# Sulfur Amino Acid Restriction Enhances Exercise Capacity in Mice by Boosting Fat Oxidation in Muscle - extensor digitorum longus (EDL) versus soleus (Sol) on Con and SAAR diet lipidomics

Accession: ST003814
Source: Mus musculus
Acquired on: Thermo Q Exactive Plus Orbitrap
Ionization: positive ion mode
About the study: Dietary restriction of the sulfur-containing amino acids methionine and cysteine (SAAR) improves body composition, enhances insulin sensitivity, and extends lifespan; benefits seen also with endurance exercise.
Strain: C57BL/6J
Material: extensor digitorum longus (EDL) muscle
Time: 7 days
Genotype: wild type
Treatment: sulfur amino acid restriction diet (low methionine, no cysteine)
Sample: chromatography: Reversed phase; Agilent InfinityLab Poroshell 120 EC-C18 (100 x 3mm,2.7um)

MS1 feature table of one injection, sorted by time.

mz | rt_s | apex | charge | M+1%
547.472 | 922 | 2.8e5 | 1 | 39
564.499 | 922 | 1.4e5 | - | -
773.653 | 922 | 1.4e5 | - | -
814.514 | 922 | 8.3e4 | - | -
860.666 | 922 | 7.1e4 | - | -
479.392 | 923 | 3.3e5 | - | -
647.423 | 923 | 8.8e4 | - | -
570.509 | 923 | 8.8e4 | - | -
860.614 | 923 | 7.7e4 | - | -
826.760 | 923 | 5.2e4 | - | -
394.178 | 923 | 5.1e4 | - | -
462.306 | 923 | 4.7e4 | - | -
708.733 | 925 | 2.0e5 | 1 | 48
690.978 | 925 | 1.1e5 | - | -
722.750 | 925 | 8.9e4 | - | -
694.718 | 925 | 7.4e4 | - | -
815.779 | 925 | 6.1e4 | - | -
904.693 | 925 | 5.2e4 | - | -
768.551 | 926 | 3.3e5 | 1 | 43
713.532 | 926 | 2.3e5 | - | -
683.350 | 926 | 2.3e5 | 1 | 33
632.528 | 926 | 1.8e5 | - | -
529.462 | 926 | 6.5e4 | - | -
378.212 | 926 | 4.9e4 | - | -
740.265 | 928 | 3.5e5 | 1 | 65
712.234 | 928 | 1.4e5 | - | -
799.668 | 928 | 1.4e5 | 1 | 54
754.281 | 928 | 1.2e5 | - | -
749.229 | 928 | 1.1e5 | - | -
772.694 | 928 | 8.8e4 | - | -
441.412 | 928 | 8.7e4 | - | -
609.593 | 928 | 8.5e4 | - | -
284.331 | 928 | 6.6e4 | - | -
490.228 | 928 | 6.4e4 | - | -
446.290 | 928 | 6.2e4 | - | -
692.015 | 928 | 5.3e4 | - | -
455.428 | 928 | 4.7e4 | - | -
679.449 | 929 | 1.7e5 | 1 | 48
766.553 | 929 | 1.5e5 | - | -
696.475 | 929 | 8.2e4 | - | -
551.551 | 929 | 6.4e4 | - | -
720.795 | 929 | 5.7e4 | - | -
891.337 | 930 | 1.3e5 | - | -
682.541 | 930 | 1.1e5 | - | -
653.656 | 930 | 1.1e5 | - | -
647.572 | 930 | 9.5e4 | - | -
531.440 | 930 | 8.0e4 | - | -
754.765 | 930 | 7.5e4 | - | -
782.462 | 930 | 7.0e4 | - | -
627.452 | 930 | 6.7e4 | - | -
445.223 | 930 | 6.6e4 | - | -
520.436 | 930 | 6.1e4 | - | -
285.242 | 930 | 5.9e4 | - | -
490.316 | 930 | 5.9e4 | - | -
544.418 | 932 | 1.5e5 | - | -
896.293 | 932 | 1.1e5 | - | -
424.218 | 932 | 7.1e4 | - | -
430.258 | 932 | 5.4e4 | - | -
800.556 | 933 | 3.3e5 | 1 | 45
818.566 | 933 | 1.8e5 | - | -
523.472 | 933 | 1.7e5 | - | -
786.709 | 933 | 9.3e4 | - | -
634.541 | 936 | 3.4e5 | 1 | 50
769.717 | 936 | 1.9e5 | - | -
686.655 | 936 | 1.8e5 | 1 | 53
808.666 | 936 | 9.0e4 | - | -
304.299 | 938 | 1.2e5 | - | -
919.879 | 938 | 1.1e5 | - | -
357.147 | 938 | 7.9e4 | - | -
600.468 | 938 | 6.7e4 | - | -
690.018 | 938 | 5.7e4 | - | -
515.412 | 939 | 2.7e5 | 1 | 36
640.586 | 939 | 9.9e4 | - | -
700.572 | 939 | 9.8e4 | - | -
584.473 | 939 | 9.8e4 | - | -
558.327 | 939 | 8.3e4 | - | -
892.693 | 940 | 2.0e5 | - | -
802.631 | 940 | 1.9e5 | - | -
361.326 | 940 | 1.6e5 | - | -
714.535 | 940 | 1.5e5 | - | -
697.644 | 940 | 1.5e5 | - | -
920.724 | 940 | 1.4e5 | - | -
763.900 | 940 | 1.4e5 | - | -
639.582 | 940 | 1.4e5 | - | -
790.588 | 940 | 1.2e5 | - | -
431.242 | 940 | 1.2e5 | - | -
694.495 | 942 | 3.5e5 | 1 | 50
800.536 | 942 | 2.8e5 | 1 | 76
776.536 | 942 | 2.5e5 | 1 | 48
709.580 | 942 | 2.2e5 | - | -
589.480 | 942 | 2.1e5 | - | -
820.584 | 942 | 1.9e5 | - | -
787.516 | 942 | 1.9e5 | - | -
794.584 | 942 | 1.9e5 | 1 | 57
788.520 | 942 | 1.8e5 | 1 | 72
817.563 | 942 | 1.8e5 | - | -
871.646 | 942 | 1.7e5 | - | -
787.553 | 942 | 1.7e5 | - | -
633.402 | 942 | 1.6e5 | - | -
669.618 | 942 | 1.3e5 | - | -
